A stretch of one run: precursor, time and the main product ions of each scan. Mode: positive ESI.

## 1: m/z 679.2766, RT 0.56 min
m/z,intensity
337.104,37.6
338.102,9.1
339.121,6.1
365.136,100.0
366.137,19.6
367.142,4.6

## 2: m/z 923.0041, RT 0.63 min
m/z,intensity
247.931,10.1
319.934,12.9
321.933,10.0
453.946,17.1
565.958,13.6
677.974,31.1
678.969,13.1
789.995,63.2
790.994,11.0
923.013,100.0

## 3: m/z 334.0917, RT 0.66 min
m/z,intensity
105.033,9.7
149.060,100.0
150.062,14.4
151.067,5.8
151.096,5.7

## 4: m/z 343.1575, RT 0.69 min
m/z,intensity
105.034,23.4
163.076,100.0
164.079,11.4

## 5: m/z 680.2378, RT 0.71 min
m/z,intensity
337.108,38.7
338.108,8.5
365.135,100.0
366.140,28.8

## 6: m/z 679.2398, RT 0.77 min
m/z,intensity
337.104,39.9
338.108,10.8
365.135,100.0
366.138,10.2

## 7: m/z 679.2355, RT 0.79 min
m/z,intensity
337.103,32.0
338.108,13.9
365.135,100.0
366.141,21.3
367.138,5.1

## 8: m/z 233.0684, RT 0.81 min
m/z,intensity
77.038,11.6
105.034,100.0
179.004,21.6
191.942,24.7
197.013,11.6
201.002,11.6
206.011,18.9
209.027,13.7
215.020,18.9
221.073,11.6

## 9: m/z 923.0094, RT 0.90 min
m/z,intensity
245.939,8.4
247.937,8.2
319.937,10.3
320.916,8.0
565.968,9.1
677.980,29.0
678.983,8.2
789.990,61.2
790.992,12.7
923.011,100.0

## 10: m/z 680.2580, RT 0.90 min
m/z,intensity
337.104,44.2
338.105,15.2
365.135,100.0
366.137,24.3
367.141,8.7
509.067,4.4

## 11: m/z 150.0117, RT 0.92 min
m/z,intensity
98.998,10.0
105.033,100.0
106.035,7.9
132.002,8.2
144.984,5.6

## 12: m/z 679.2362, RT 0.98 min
m/z,intensity
337.108,46.5
338.109,8.6
365.136,100.0
366.139,36.2

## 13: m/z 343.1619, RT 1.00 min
m/z,intensity
105.010,4.2
105.033,49.2
163.043,5.2
163.075,100.0
164.080,30.0
164.115,4.2
174.956,4.2
180.051,4.3
311.912,4.0
323.671,4.4

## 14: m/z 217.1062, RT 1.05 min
m/z,intensity
77.034,10.3
105.034,100.0
125.993,10.6
160.992,15.1
177.155,12.1
195.050,35.6
196.943,10.0
204.050,18.1
215.022,37.5
217.106,21.1

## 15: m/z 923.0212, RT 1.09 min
m/z,intensity
247.933,19.7
250.914,8.0
319.929,7.4
321.929,11.0
453.949,6.7
565.965,19.3
677.980,29.2
678.980,6.3
789.988,45.0
923.018,100.0

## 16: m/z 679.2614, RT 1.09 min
m/z,intensity
83.022,4.7
254.759,4.4
337.033,4.0
337.105,66.7
338.105,11.7
365.085,7.5
365.139,100.0
366.135,32.6

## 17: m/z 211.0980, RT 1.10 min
m/z,intensity
93.069,4.2
105.032,39.2
149.018,5.0
149.061,100.0
169.120,5.7
176.971,4.4
181.043,4.6
195.127,11.7

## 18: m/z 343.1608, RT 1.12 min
m/z,intensity
105.034,55.9
163.075,100.0
164.078,10.1

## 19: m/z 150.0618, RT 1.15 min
m/z,intensity
77.041,4.5
89.059,5.4
105.033,100.0
106.039,4.5
150.063,47.8

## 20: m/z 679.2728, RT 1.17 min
m/z,intensity
337.050,5.4
337.103,63.8
338.081,4.6
338.108,9.1
365.137,100.0
366.140,30.8
366.301,4.4

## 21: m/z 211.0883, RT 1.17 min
m/z,intensity
97.064,8.9
105.034,48.5
139.985,4.0
143.991,8.5
149.059,100.0
150.062,10.1
176.993,9.4
179.117,4.9
205.040,4.2

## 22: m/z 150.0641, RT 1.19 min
m/z,intensity
80.993,5.8
82.114,9.5
101.938,8.3
102.017,5.5
105.030,30.9
106.038,22.9
109.064,8.0
126.970,6.1
126.994,7.6
150.064,100.0

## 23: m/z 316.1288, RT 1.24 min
m/z,intensity
105.033,10.2
149.060,100.0
150.062,13.6

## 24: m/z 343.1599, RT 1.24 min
m/z,intensity
105.031,20.0
106.038,4.8
149.061,5.3
163.036,4.0
163.074,100.0
164.077,14.2

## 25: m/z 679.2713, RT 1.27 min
m/z,intensity
337.104,45.1
338.107,13.0
365.136,100.0
366.137,12.1
367.148,5.3

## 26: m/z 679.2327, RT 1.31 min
m/z,intensity
337.105,41.8
338.107,13.8
365.138,100.0
366.137,25.8
367.140,6.0

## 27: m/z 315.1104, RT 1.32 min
m/z,intensity
105.033,11.4
149.059,100.0
150.063,11.1

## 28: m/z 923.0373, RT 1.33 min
m/z,intensity
229.926,15.4
247.931,31.0
319.934,22.4
321.930,40.1
341.938,13.3
565.958,37.3
677.978,72.3
678.982,12.9
789.989,100.0
791.001,21.4

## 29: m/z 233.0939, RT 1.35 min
m/z,intensity
105.032,100.0
114.984,16.9
147.081,24.7
179.002,50.0
193.025,22.5
197.005,32.4
210.934,19.0
213.928,19.0
215.031,23.2
218.068,19.0

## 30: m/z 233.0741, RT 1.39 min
m/z,intensity
105.032,11.8
158.049,4.8
186.934,3.6
197.012,3.4
198.971,3.6
199.040,3.9
201.119,3.9
209.075,4.2
215.023,9.7
233.077,100.0

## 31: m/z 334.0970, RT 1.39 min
m/z,intensity
105.034,10.6
149.059,100.0
150.063,12.2
178.939,4.2
334.094,14.8

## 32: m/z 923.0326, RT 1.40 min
m/z,intensity
246.923,14.7
247.932,53.5
319.933,16.8
321.931,36.1
453.949,15.6
563.972,14.5
565.963,36.1
677.976,65.1
789.986,100.0
790.995,17.2

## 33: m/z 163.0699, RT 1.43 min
m/z,intensity
86.004,18.2
105.033,100.0
106.040,8.9
123.009,15.1
139.988,37.0

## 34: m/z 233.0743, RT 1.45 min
m/z,intensity
105.035,11.2
186.952,3.1
197.012,6.8
209.061,6.6
211.058,3.0
211.081,6.4
215.024,3.1
218.106,3.8
218.942,3.5
233.078,100.0

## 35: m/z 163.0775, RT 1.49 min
m/z,intensity
105.034,64.9
125.015,6.4
134.960,4.6
139.982,7.9
161.007,6.8
163.075,100.0

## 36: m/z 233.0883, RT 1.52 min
m/z,intensity
77.039,50.0
105.032,53.2
106.035,77.4
163.023,30.6
183.002,37.1
189.003,45.2
197.012,100.0
209.074,46.8
209.147,43.6
215.024,100.0

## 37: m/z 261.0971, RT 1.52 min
m/z,intensity
202.074,55.1
227.179,51.0
233.079,100.0
236.022,69.4
243.150,51.0
243.982,69.4
247.960,55.1
248.055,51.0
254.950,73.5
256.956,57.1

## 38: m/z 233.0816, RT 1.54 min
m/z,intensity
105.034,12.0
178.999,6.0
197.014,6.3
209.062,21.9
215.024,12.7
218.068,6.0
227.961,4.3
229.991,5.8
233.078,100.0

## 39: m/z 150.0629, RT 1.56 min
m/z,intensity
105.033,100.0
126.950,5.6
128.949,6.0
132.002,5.6
133.962,4.4
133.982,6.7
139.981,4.4
146.031,5.3
146.982,5.3
150.062,88.9

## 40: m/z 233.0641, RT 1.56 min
m/z,intensity
105.032,100.0
174.985,18.9
189.949,16.9
196.862,16.2
204.958,12.8
209.065,54.7
215.027,39.2
218.074,18.9
220.106,25.0

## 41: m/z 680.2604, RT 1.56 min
m/z,intensity
337.106,46.2
338.105,16.2
365.137,100.0
366.139,21.3

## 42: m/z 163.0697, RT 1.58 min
m/z,intensity
97.092,6.7
105.033,100.0
106.039,11.8
123.006,12.7
139.983,20.3
141.960,11.8
142.020,9.7
147.000,10.1
160.091,9.7

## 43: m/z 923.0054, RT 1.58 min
m/z,intensity
245.938,9.1
247.931,8.8
321.928,9.9
433.946,9.1
543.965,7.5
565.965,15.8
677.979,33.1
789.986,60.7
790.997,9.2
923.009,100.0

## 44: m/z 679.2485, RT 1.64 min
m/z,intensity
337.105,41.3
338.108,8.0
365.135,100.0
366.141,19.3

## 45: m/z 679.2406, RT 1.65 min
m/z,intensity
337.106,42.0
338.105,6.1
365.138,100.0
366.141,14.2

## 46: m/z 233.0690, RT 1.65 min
m/z,intensity
83.081,20.6
105.034,50.5
106.038,32.7
164.933,24.3
173.925,29.0
189.923,36.5
191.038,28.0
199.991,25.2
209.062,34.6
215.025,100.0

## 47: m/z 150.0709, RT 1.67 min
m/z,intensity
105.034,100.0
106.012,6.7
106.032,6.1
121.990,5.3
128.017,5.3
132.005,7.2

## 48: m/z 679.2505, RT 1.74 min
m/z,intensity
337.105,47.3
338.112,7.0
365.136,100.0
366.089,4.1
366.140,27.5
587.919,4.7

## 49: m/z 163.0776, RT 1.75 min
m/z,intensity
90.945,4.6
91.048,6.3
100.993,4.2
105.033,54.5
109.994,3.8
139.979,4.8
144.991,4.4
152.065,5.6
163.077,100.0

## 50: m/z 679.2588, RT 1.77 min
m/z,intensity
337.060,4.0
337.104,52.7
338.110,7.2
365.137,100.0
366.138,19.5

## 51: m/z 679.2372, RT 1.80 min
m/z,intensity
337.105,34.9
338.103,15.9
365.059,4.0
365.137,100.0
366.137,17.1

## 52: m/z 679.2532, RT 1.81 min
m/z,intensity
337.104,62.9
338.107,9.7
365.134,100.0
366.141,31.9
661.250,4.2

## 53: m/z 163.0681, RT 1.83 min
m/z,intensity
105.033,100.0
110.975,11.9
139.989,21.2
145.014,15.2

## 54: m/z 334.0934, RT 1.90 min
m/z,intensity
105.032,10.7
121.037,4.8
149.061,100.0
150.064,17.2
152.989,5.1
179.000,5.0
215.016,7.3
317.957,5.4
330.854,5.6
334.096,27.5

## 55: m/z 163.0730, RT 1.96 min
m/z,intensity
105.033,100.0
106.037,20.4
118.965,21.0
138.984,11.4
139.025,13.2
139.980,9.6
144.989,15.6

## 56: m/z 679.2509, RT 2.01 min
m/z,intensity
337.104,38.7
338.105,9.3
365.137,100.0
366.140,18.7

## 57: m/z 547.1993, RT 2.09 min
m/z,intensity
233.081,19.9
337.108,100.0
338.114,11.1
339.110,5.0
451.878,4.2
455.652,4.5

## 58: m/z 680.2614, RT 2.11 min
m/z,intensity
337.105,44.0
338.105,7.8
365.135,100.0
366.138,16.2

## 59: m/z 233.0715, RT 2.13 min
m/z,intensity
105.034,72.4
107.017,22.7
109.141,29.8
121.084,22.0
123.973,12.1
163.080,13.5
173.030,16.3
197.015,12.1
218.068,100.0

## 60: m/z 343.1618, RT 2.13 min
m/z,intensity
105.032,20.3
149.063,4.7
163.076,100.0
164.082,10.6

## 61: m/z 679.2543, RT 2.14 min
m/z,intensity
226.105,4.0
337.104,47.5
338.110,14.1
365.136,100.0
366.142,17.6
523.915,4.3

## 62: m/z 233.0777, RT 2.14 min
m/z,intensity
77.037,6.0
84.959,5.3
158.932,5.8
163.077,7.2
179.005,13.0
200.062,4.8
209.068,6.2
215.025,17.1
215.150,11.3
233.079,100.0

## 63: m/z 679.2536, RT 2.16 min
m/z,intensity
337.106,54.8
338.117,4.6
365.137,100.0
366.142,41.6

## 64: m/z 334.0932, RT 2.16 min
m/z,intensity
105.033,14.8
149.059,100.0
150.036,4.2
150.064,20.2
154.944,4.0
160.988,4.6
229.007,4.3
252.095,4.3
334.093,10.6

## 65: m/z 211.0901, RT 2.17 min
m/z,intensity
95.090,10.9
105.034,23.5
107.082,4.9
135.116,5.7
149.059,100.0
150.061,10.9
152.960,8.2
197.018,5.7

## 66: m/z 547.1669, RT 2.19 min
m/z,intensity
233.077,15.5
337.105,100.0
338.106,19.0
384.754,4.8
463.961,4.1
471.690,6.4
471.916,4.9
521.151,4.1
526.482,4.9

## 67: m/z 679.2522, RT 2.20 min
m/z,intensity
337.106,49.9
338.112,10.0
365.135,100.0
366.141,13.1

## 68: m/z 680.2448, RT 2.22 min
m/z,intensity
337.103,50.1
338.107,7.6
365.135,100.0
366.141,22.3
367.143,6.4

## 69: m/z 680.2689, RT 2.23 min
m/z,intensity
337.106,43.9
338.108,11.9
365.136,100.0
366.141,25.1

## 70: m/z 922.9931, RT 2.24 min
m/z,intensity
229.917,16.3
247.931,22.4
250.915,20.7
321.930,23.4
565.964,19.7
657.969,11.8
677.980,69.4
678.973,16.6
789.989,100.0
790.991,13.5

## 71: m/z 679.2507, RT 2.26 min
m/z,intensity
337.104,70.0
338.104,15.4
365.137,100.0
366.139,28.8
367.148,4.6

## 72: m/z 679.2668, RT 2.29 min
m/z,intensity
337.105,87.5
338.107,13.8
365.136,100.0
366.140,19.0
583.032,4.6

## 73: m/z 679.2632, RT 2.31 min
m/z,intensity
337.106,46.2
338.112,14.8
365.138,100.0
366.141,31.3

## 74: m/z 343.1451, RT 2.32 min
m/z,intensity
105.035,23.8
163.075,100.0
164.079,10.7

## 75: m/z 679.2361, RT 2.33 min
m/z,intensity
337.106,50.0
338.100,7.1
365.137,100.0
366.139,24.9
367.144,6.1

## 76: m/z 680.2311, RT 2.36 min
m/z,intensity
337.105,51.0
338.114,7.8
365.136,100.0
366.140,21.0
367.138,7.1

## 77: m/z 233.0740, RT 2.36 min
m/z,intensity
105.034,18.1
127.995,4.1
179.004,3.0
197.018,7.9
209.065,25.2
215.019,8.0
218.065,4.1
221.074,2.5
233.077,100.0

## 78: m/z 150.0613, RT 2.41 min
m/z,intensity
77.037,8.4
105.035,100.0
132.004,6.1
150.063,86.2

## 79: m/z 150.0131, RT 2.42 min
m/z,intensity
95.047,13.1
105.034,100.0
106.035,13.6
122.017,10.2
122.033,16.0
132.011,16.0
150.011,14.6

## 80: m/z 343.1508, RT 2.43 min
m/z,intensity
105.035,23.9
163.075,100.0
164.080,11.1

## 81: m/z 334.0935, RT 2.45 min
m/z,intensity
105.033,14.3
149.060,100.0
150.063,15.4
178.998,4.2
313.064,4.4
334.097,5.6

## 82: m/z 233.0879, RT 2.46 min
m/z,intensity
82.065,16.0
105.033,100.0
164.083,24.0
167.013,28.0
196.919,25.0
209.067,24.0
210.069,39.0
215.021,64.0
218.064,28.0
228.963,26.0

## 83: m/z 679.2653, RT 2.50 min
m/z,intensity
337.105,32.0
338.106,9.0
365.076,4.3
365.137,100.0
366.139,16.2

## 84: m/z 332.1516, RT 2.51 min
m/z,intensity
105.036,11.0
149.060,100.0
150.065,15.0

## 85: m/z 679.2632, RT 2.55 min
m/z,intensity
337.106,59.4
338.103,9.4
365.137,100.0
366.140,26.5

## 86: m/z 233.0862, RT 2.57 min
m/z,intensity
105.034,75.3
158.922,25.8
190.961,24.7
193.069,22.5
193.974,21.3
197.014,38.2
200.038,34.8
209.065,100.0
210.981,28.1
215.026,82.0

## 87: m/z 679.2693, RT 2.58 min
m/z,intensity
337.104,30.7
365.138,100.0
366.141,17.1

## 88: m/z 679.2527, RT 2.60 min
m/z,intensity
337.107,59.9
338.110,9.0
365.136,100.0
366.141,24.8

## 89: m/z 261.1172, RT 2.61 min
m/z,intensity
198.969,100.0
201.927,75.0
208.051,91.7
214.041,88.9
215.022,58.3
219.053,80.5
223.063,97.2
230.074,63.9
245.168,91.7
247.052,52.8

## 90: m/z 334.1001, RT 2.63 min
m/z,intensity
105.031,14.6
149.061,100.0
150.061,18.5
197.013,4.4
215.022,5.5
229.129,4.1
334.098,25.2

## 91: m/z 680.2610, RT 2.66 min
m/z,intensity
337.105,35.5
338.112,5.9
365.137,100.0
366.140,19.1
367.150,4.5

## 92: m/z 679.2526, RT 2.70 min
m/z,intensity
337.105,71.3
338.103,11.7
365.074,6.2
365.137,100.0
366.138,28.5

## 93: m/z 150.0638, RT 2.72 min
m/z,intensity
81.034,10.1
90.905,13.8
105.034,70.8
105.960,20.2
127.960,20.2
131.998,18.1
137.030,13.8
150.065,100.0

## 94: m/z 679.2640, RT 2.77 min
m/z,intensity
337.105,72.5
338.110,10.4
339.106,4.4
365.137,100.0
366.139,12.4
367.147,11.3

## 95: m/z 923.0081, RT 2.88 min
m/z,intensity
245.936,7.2
247.931,20.8
321.928,16.1
453.954,10.2
454.937,7.1
565.970,23.3
677.976,29.9
789.991,48.4
790.996,7.1
923.016,100.0

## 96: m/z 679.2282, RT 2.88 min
m/z,intensity
337.105,42.3
338.099,9.5
365.136,100.0
366.140,20.6

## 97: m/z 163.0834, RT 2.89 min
m/z,intensity
105.010,16.9
105.032,100.0
110.043,21.8
139.984,36.3
140.035,17.7

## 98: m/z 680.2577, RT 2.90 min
m/z,intensity
337.105,51.7
338.108,13.8
365.139,100.0
366.140,19.5

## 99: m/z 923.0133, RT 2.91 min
m/z,intensity
247.932,17.5
319.931,10.8
321.926,11.2
433.941,13.0
565.963,18.8
677.975,59.1
678.970,10.3
789.990,40.9
790.989,14.7
923.012,100.0

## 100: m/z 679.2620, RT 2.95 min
m/z,intensity
337.105,45.5
338.112,9.3
365.136,100.0
366.141,21.6

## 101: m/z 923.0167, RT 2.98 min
m/z,intensity
175.987,6.2
247.930,13.5
250.912,7.7
341.938,8.5
453.944,6.9
565.966,16.1
677.975,38.7
789.991,45.1
790.986,11.2
923.016,100.0

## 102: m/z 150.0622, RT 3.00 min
m/z,intensity
95.049,5.5
105.034,100.0
106.033,7.2
125.961,6.1
128.020,6.9
144.984,5.5
150.063,63.6

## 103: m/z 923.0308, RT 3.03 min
m/z,intensity
229.925,14.0
247.936,31.6
250.911,14.8
299.925,21.7
321.930,30.4
453.948,17.1
565.960,32.1
657.969,13.4
677.983,67.2
789.994,100.0

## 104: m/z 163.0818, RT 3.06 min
m/z,intensity
85.950,19.3
105.033,100.0
106.037,37.9
119.974,17.2
128.043,15.9
133.980,14.5
137.057,11.0
153.049,16.6

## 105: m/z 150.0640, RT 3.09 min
m/z,intensity
77.037,7.1
83.084,7.1
95.050,4.4
105.034,100.0
106.023,7.9
122.019,6.8
131.999,7.6
136.047,16.6
137.059,10.1
150.065,55.0

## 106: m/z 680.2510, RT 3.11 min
m/z,intensity
337.104,47.6
338.108,11.1
365.135,100.0
366.138,14.7

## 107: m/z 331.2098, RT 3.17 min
m/z,intensity
105.030,5.1
149.059,100.0
329.193,10.8
331.209,73.0

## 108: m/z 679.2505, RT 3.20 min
m/z,intensity
337.104,62.4
338.110,11.3
365.135,100.0
366.138,22.4
367.141,4.5

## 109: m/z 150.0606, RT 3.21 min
m/z,intensity
93.071,6.2
105.013,6.5
105.033,100.0
106.037,19.1
107.038,6.8
132.002,5.9
150.062,82.4

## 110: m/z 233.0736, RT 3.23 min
m/z,intensity
105.036,100.0
160.989,22.2
173.047,29.0
178.999,23.1
201.925,22.2
206.934,24.8
209.066,28.2
213.993,23.9
215.029,29.0
218.070,31.6

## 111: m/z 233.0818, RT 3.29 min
m/z,intensity
105.032,12.8
111.079,3.5
126.967,3.3
144.008,3.0
179.000,4.8
188.928,3.9
197.013,4.0
209.065,12.6
215.023,4.9
233.078,100.0

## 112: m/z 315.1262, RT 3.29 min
m/z,intensity
105.033,10.6
149.060,100.0
150.062,11.4

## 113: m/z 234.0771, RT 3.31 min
m/z,intensity
105.032,100.0
118.925,48.6
129.017,41.4
156.972,35.7
161.099,58.6
182.986,42.9
189.141,44.3
199.940,37.1
213.015,55.7
228.960,35.7

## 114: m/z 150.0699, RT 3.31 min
m/z,intensity
77.039,28.3
95.054,8.1
96.053,11.1
105.033,100.0
106.039,24.2
108.961,12.6
122.019,15.7
132.010,11.1
136.046,14.1

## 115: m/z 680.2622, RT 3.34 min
m/z,intensity
337.105,67.2
338.108,17.0
365.137,100.0
366.140,29.5

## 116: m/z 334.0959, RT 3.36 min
m/z,intensity
105.034,12.0
149.060,100.0
150.062,14.2
215.021,5.3
285.064,4.3
334.099,20.8

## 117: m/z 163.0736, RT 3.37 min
m/z,intensity
95.008,8.0
105.032,58.2
106.041,6.0
117.959,12.4
119.001,6.4
139.986,8.4
140.031,8.4
143.976,10.0
148.989,6.4
163.074,100.0

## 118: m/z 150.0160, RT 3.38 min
m/z,intensity
94.993,9.6
99.002,7.2
105.034,100.0
106.036,21.2
119.002,6.6
122.024,6.6
132.001,13.7
137.140,7.5
146.030,8.1
150.018,9.3

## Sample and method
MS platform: maXis
Study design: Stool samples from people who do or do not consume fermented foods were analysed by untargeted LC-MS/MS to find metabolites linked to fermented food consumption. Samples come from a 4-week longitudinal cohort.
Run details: run type: blank
Project: Danone fermentation study
MassIVE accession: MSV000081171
